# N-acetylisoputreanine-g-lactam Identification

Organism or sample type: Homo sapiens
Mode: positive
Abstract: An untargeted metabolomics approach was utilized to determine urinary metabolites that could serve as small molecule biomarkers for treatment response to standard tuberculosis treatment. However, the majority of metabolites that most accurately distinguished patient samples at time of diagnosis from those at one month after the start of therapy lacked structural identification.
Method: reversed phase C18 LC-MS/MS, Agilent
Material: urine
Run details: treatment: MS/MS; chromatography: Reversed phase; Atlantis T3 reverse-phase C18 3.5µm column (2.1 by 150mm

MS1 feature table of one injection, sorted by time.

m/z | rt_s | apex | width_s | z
381.120 | 1299 | 4.6e4 | 3 | -
279.173 | 1299 | 4.5e4 | 18 | 1
548.151 | 1299 | 1.8e4 | 7 | 1
216.125 | 1299 | 1.5e4 | 9 | -
197.071 | 1299 | 1.1e4 | 5 | -
218.024 | 1299 | 1.0e4 | 20 | -
348.242 | 1300 | 2.9e4 | 7 | -
212.120 | 1300 | 2.2e4 | 7 | -
413.049 | 1300 | 2.0e4 | 21 | 1
592.110 | 1300 | 1.4e4 | 17 | 1
154.053 | 1300 | 2.2e4 | 7 | -
72.081 | 1300 | 2.2e4 | 21 | -
338.156 | 1301 | 7.1e4 | 8 | -
127.077 | 1301 | 3.4e4 | 11 | -
390.131 | 1301 | 1.1e4 | 7 | -
197.080 | 1302 | 9.7e3 | 5 | -
303.113 | 1302 | 1.7e4 | 11 | -
60.081 | 1303 | 1.5e4 | 18 | -
106.162 | 1303 | 1.0e4 | 15 | -
240.101 | 1304 | 5.1e4 | 17 | -
311.178 | 1304 | 3.3e4 | 10 | 1
183.082 | 1304 | 2.5e4 | 9 | -
105.373 | 1304 | 2.3e4 | 15 | -
105.250 | 1304 | 6.4e4 | 14 | 1
181.447 | 1304 | 5.1e4 | 11 | -
95.050 | 1304 | 3.4e4 | 15 | -
105.346 | 1304 | 2.7e4 | 14 | -
295.081 | 1304 | 2.7e4 | 10 | -
140.018 | 1304 | 2.2e4 | 11 | -
313.303 | 1305 | 4.3e4 | 10 | -
208.046 | 1305 | 4.1e4 | 11 | -
271.078 | 1305 | 4.0e4 | 11 | 1
296.152 | 1305 | 2.2e4 | 10 | 1
261.189 | 1305 | 1.0e4 | 9 | -
260.189 | 1306 | 6.5e4 | 15 | -
335.073 | 1306 | 2.6e4 | 12 | -
241.111 | 1306 | 1.1e4 | 15 | -
313.462 | 1306 | 1.6e4 | 7 | -
412.195 | 1307 | 1.4e4 | 20 | -
358.151 | 1307 | 1.1e4 | 19 | -
